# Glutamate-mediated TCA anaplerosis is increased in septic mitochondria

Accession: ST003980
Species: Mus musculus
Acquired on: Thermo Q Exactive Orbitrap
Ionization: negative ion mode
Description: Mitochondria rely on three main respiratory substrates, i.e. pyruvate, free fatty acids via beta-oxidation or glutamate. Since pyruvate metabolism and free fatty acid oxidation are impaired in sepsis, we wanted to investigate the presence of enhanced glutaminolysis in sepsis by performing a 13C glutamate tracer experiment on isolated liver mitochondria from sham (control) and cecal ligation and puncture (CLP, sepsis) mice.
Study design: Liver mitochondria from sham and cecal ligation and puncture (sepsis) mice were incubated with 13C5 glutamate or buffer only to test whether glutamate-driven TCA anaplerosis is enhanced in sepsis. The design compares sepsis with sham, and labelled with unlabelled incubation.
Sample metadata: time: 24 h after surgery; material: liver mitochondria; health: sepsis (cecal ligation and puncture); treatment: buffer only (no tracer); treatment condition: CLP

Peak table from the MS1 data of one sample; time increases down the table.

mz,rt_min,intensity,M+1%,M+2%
295.229,33.33,4.6e5,-,-
337.192,33.33,2.9e5,-,-
798.563,33.33,1.8e5,-,-
725.594,33.34,2.6e6,55,-
282.241,33.34,3.9e5,-,-
683.547,33.34,2.7e5,69,-
625.524,33.35,1.6e6,45,13
655.422,33.35,1.6e6,51,13
279.244,33.35,1.3e6,24,-
862.593,33.35,4.0e5,-,-
663.459,33.35,3.3e5,41,-
740.524,33.35,2.9e5,-,-
452.280,33.35,2.8e5,-,-
1039.804,33.35,2.6e5,-,-
894.152,33.35,2.3e5,-,-
461.326,33.35,1.8e5,-,-
213.079,33.36,2.3e6,-,-
766.539,33.36,5.1e5,-,-
87.045,33.37,4.1e6,-,-
935.655,33.37,4.8e5,73,-
363.243,33.37,2.5e5,-,-
405.263,33.37,1.8e5,-,-
727.601,33.38,3.8e5,-,-
333.206,33.38,3.0e5,-,-
876.609,33.38,2.1e5,-,-
677.621,33.40,1.0e6,41,10
433.358,33.40,3.5e5,-,-
746.677,33.41,2.4e5,-,-
526.461,33.42,4.3e5,34,-
915.526,33.43,2.2e6,61,19
457.403,33.43,1.7e6,28,-
443.241,33.43,7.1e5,28,-
698.287,33.43,4.4e5,-,-
213.075,33.44,1.9e5,-,-
671.268,33.46,3.6e5,-,-
77.260,33.46,3.3e5,-,-
681.297,33.46,2.6e5,45,-
332.271,33.46,1.8e5,-,-
355.297,33.47,2.5e6,26,-
397.381,33.47,2.0e5,-,-
77.259,33.47,1.9e5,-,-
711.307,33.48,3.5e5,35,-
405.270,33.51,8.1e5,23,-
443.387,33.51,5.3e5,30,-
332.272,33.51,2.9e5,-,-
507.374,33.51,2.7e5,34,-
336.328,33.52,2.6e5,23,-
299.271,33.54,2.6e5,22,-
481.301,33.55,2.2e5,28,-
345.284,33.57,2.0e6,3,-
445.356,33.57,1.4e6,24,7
596.575,33.57,7.7e5,50,-
605.466,33.57,2.4e5,43,-
844.583,33.59,4.2e5,-,-
473.402,33.62,1.9e5,-,-
346.288,33.63,3.7e5,-,-
339.234,33.63,2.6e5,28,-
887.552,33.64,7.9e5,-,-
349.237,33.65,2.7e5,-,-
528.476,33.65,2.4e5,26,-
888.555,33.67,1.9e5,-,-
455.424,33.69,4.1e5,31,-
298.276,33.69,3.0e5,20,-
405.224,33.69,2.6e5,31,-
358.297,33.70,2.3e5,30,-
455.387,33.70,2.1e5,-,-
331.268,33.71,2.0e6,-,-
413.292,33.71,5.4e5,23,-
530.468,33.72,2.2e5,-,-
861.547,33.74,2.5e5,-,-
223.029,33.74,1.9e5,-,-
517.461,33.74,1.8e5,-,-
479.322,33.75,2.7e5,-,-
305.250,33.77,2.9e5,25,-
301.218,33.77,2.4e5,-,-
159.103,33.79,3.9e6,-,-
332.272,33.79,3.7e5,-,-
491.361,33.79,2.0e5,29,-
215.185,33.80,2.1e5,-,-
491.379,33.83,2.2e5,29,-
159.103,33.84,3.6e6,-,-
108.996,33.85,2.0e5,-,-
967.546,33.89,2.2e5,52,-
223.021,33.90,2.6e6,-,-
459.329,33.93,2.0e5,-,-
204.971,33.97,2.1e5,-,-
141.014,33.97,2.0e5,-,-
337.237,34.00,3.3e5,-,-
241.107,34.01,1.1e6,11,-
200.946,34.01,5.1e5,-,-
113.022,34.02,1.6e6,4,-
223.021,34.03,4.5e6,-,-
99.007,34.03,4.3e5,-,-
218.987,34.03,2.1e5,-,-
96.960,34.04,1.5e6,-,-
246.982,34.04,5.8e5,-,-
235.018,34.05,4.4e5,-,-
227.091,34.05,1.9e5,-,-
185.044,34.06,5.2e5,-,-
282.949,34.06,4.6e5,-,-
275.011,34.06,4.0e5,-,-
357.014,34.06,3.1e5,-,-
289.026,34.06,2.2e5,-,-
249.034,34.06,2.1e5,-,-
342.998,34.07,3.5e5,-,-
296.185,34.07,2.1e5,-,-
286.975,34.07,2.1e5,-,-
291.045,34.07,1.9e5,-,-
365.269,34.08,7.9e5,24,-
364.953,34.09,2.4e5,-,-
413.041,34.09,2.0e5,-,-
303.006,34.10,1.2e6,7,-
181.010,34.10,8.6e5,-,-
399.025,34.10,5.3e5,-,-
251.052,34.10,3.4e5,-,-
328.986,34.10,3.0e5,-,-
331.037,34.10,2.5e5,-,-
526.461,34.10,2.0e5,38,-
447.272,34.11,3.5e5,-,-
370.994,34.11,2.2e5,-,-
426.998,34.11,2.0e5,-,-
329.250,34.12,1.1e6,23,-
317.022,34.12,1.0e6,-,-
277.029,34.12,7.9e5,-,-
248.998,34.12,2.4e5,-,-
425.002,34.12,2.2e5,-,-
169.049,34.13,1.2e6,-,-
157.012,34.13,2.9e5,-,-
141.014,34.14,3.6e5,-,-
443.015,34.14,2.8e5,-,-
411.253,34.14,2.1e5,-,-
373.048,34.16,3.9e5,-,-
481.029,34.16,2.1e5,-,-
385.009,34.17,1.5e6,-,-
263.013,34.18,2.1e6,-,-
331.001,34.18,6.2e5,-,-
143.992,34.18,5.5e5,-,-
116.973,34.18,4.9e5,-,-
346.020,34.18,4.7e5,25,12
455.052,34.18,3.2e5,22,-
410.989,34.18,2.7e5,-,-
469.009,34.19,5.8e5,-,-
323.110,34.19,2.2e5,-,-
413.005,34.20,6.1e5,11,-
551.012,34.20,4.6e5,17,-
525.019,34.20,3.9e5,-,-
747.028,34.20,2.8e5,-,-
467.013,34.21,7.0e5,-,-
583.024,34.21,3.0e5,-,-
691.019,34.21,2.8e5,-,-
428.024,34.23,5.5e5,-,-
510.027,34.23,3.9e5,20,47
495.008,34.23,3.6e5,-,-
549.016,34.23,3.3e5,-,-
665.026,34.23,3.2e5,17,-
633.015,34.23,2.8e5,-,-
607.022,34.23,2.7e5,25,-
492.992,34.23,2.4e5,-,-
537.055,34.23,2.2e5,-,-
431.054,34.23,2.0e5,-,-
359.032,34.24,7.3e5,-,-
333.055,34.24,6.4e5,12,-
485.026,34.24,5.1e5,-,-
429.016,34.24,4.8e5,-,-
523.040,34.24,3.0e5,-,-
513.058,34.24,1.8e5,-,-
689.024,34.25,2.0e5,-,-
911.030,34.25,1.9e5,-,-
427.020,34.26,4.6e6,-,-
441.036,34.26,5.0e5,-,-
577.011,34.26,2.2e5,-,-
773.021,34.26,2.0e5,32,-
829.029,34.27,2.7e5,20,-
574.996,34.27,2.5e5,-,-
595.060,34.27,1.9e5,-,-
455.015,34.28,1.2e6,-,-
415.059,34.28,9.2e5,-,-
347.012,34.28,5.0e5,-,-
405.114,34.28,2.1e5,-,-
509.024,34.29,2.7e6,-,-
591.027,34.29,1.5e6,18,81
511.020,34.29,1.3e6,-,-
731.033,34.29,1.2e6,-,-
567.029,34.29,1.0e6,17,-
649.032,34.29,9.7e5,-,-
497.062,34.29,7.6e5,-,-
673.029,34.29,6.7e5,20,-
579.066,34.29,5.5e5,-,-
743.069,34.29,3.4e5,24,-
783.025,34.29,2.7e5,-,-
656.998,34.29,2.4e5,20,-
814.038,34.29,1.9e5,42,-
675.024,34.30,9.6e5,-,-
677.062,34.30,1.8e5,-,-
650.035,34.32,2.0e5,-,-
715.039,34.33,4.0e6,-,-
813.035,34.33,8.2e5,-,-
701.023,34.33,5.8e5,-,-
757.026,34.33,5.4e5,-,-
661.068,34.33,4.7e5,-,-
755.030,34.33,2.4e5,-,-
732.037,34.33,2.3e5,-,-
676.028,34.33,1.9e5,-,-
797.040,34.34,1.9e6,22,7
552.038,34.34,1.3e6,23,-
879.041,34.34,1.0e6,25,-
537.019,34.34,9.1e5,-,-
961.042,34.34,7.8e5,24,-
619.021,34.34,6.7e5,-,-
895.036,34.34,5.5e5,27,-
738.999,34.34,1.9e5,-,-
839.027,34.35,4.6e5,-,-
1043.041,34.35,2.7e5,35,-
977.036,34.35,3.5e5,25,-
444.986,34.35,2.2e5,-,-
70.340,34.35,2.1e5,-,-
634.040,34.36,1.0e6,24,-
716.042,34.36,8.6e5,25,-
389.032,34.36,4.6e5,-,-
921.028,34.36,3.2e5,-,-
825.071,34.36,2.1e5,-,-
865.026,34.36,2.0e5,-,-
306.027,34.37,1.5e6,17,-
362.983,34.41,2.9e5,-,-
291.008,34.42,9.7e5,12,-
141.014,34.42,3.9e5,-,-
594.026,34.46,1.8e5,-,-
373.012,34.48,1.6e6,-,-
209.005,34.58,4.5e5,-,-
567.008,34.65,4.0e5,17,-
649.010,34.65,2.6e5,24,-
403.002,34.67,7.8e5,10,9
485.005,34.67,6.8e5,13,6
320.998,34.67,4.0e5,-,-
127.002,34.69,2.2e6,4,-
156.991,34.69,5.6e5,6,-
141.021,34.74,2.4e5,-,-
407.021,34.81,2.3e5,13,14
325.018,34.81,2.0e5,-,-
529.040,34.82,6.1e5,24,-
611.042,34.82,2.9e5,27,-
447.036,34.83,1.9e6,18,15
671.050,34.84,2.2e5,-,-
365.033,34.85,2.7e6,11,14
284.030,34.85,5.3e5,25,12
433.021,34.85,4.7e5,17,-
202.027,34.86,3.2e6,2,8
187.010,34.86,1.4e6,6,2
507.045,34.86,8.2e5,34,24
425.042,34.86,5.9e5,27,26
269.014,34.86,5.3e5,6,15
159.015,34.86,3.4e5,12,66
173.031,34.86,3.3e5,18,17
157.036,34.86,3.1e5,13,-
329.023,34.86,2.3e5,-,-
229.058,34.86,2.0e5,11,-
343.038,34.87,1.8e6,23,26
174.002,34.87,4.9e5,13,16
351.017,34.87,4.2e5,13,17
301.028,34.87,4.2e5,28,27
589.048,34.87,4.0e5,36,28
176.982,34.87,2.4e5,-,-
359.016,34.92,5.8e5,-,-
441.020,34.92,2.9e5,20,14
523.023,34.92,2.6e5,28,12
463.014,34.96,3.1e5,-,-
381.011,35.00,7.1e5,10,-
189.980,35.00,4.3e5,5,-
299.007,35.01,1.5e6,8,2
202.988,35.01,7.1e5,-,-
231.979,35.01,3.3e5,8,-
220.997,35.01,2.7e5,-,-
374.993,35.01,2.4e5,-,-
121.030,35.02,5.0e5,-,-
189.009,35.02,4.4e5,-,-
115.921,35.08,1.4e6,-,-
234.977,35.08,1.4e6,-,-
236.972,35.08,4.8e5,8,15
115.921,35.24,1.5e6,-,-
115.921,35.49,1.4e6,-,-
115.921,35.73,1.2e6,-,-
159.103,35.80,9.3e5,-,-
115.921,35.94,1.2e6,-,-
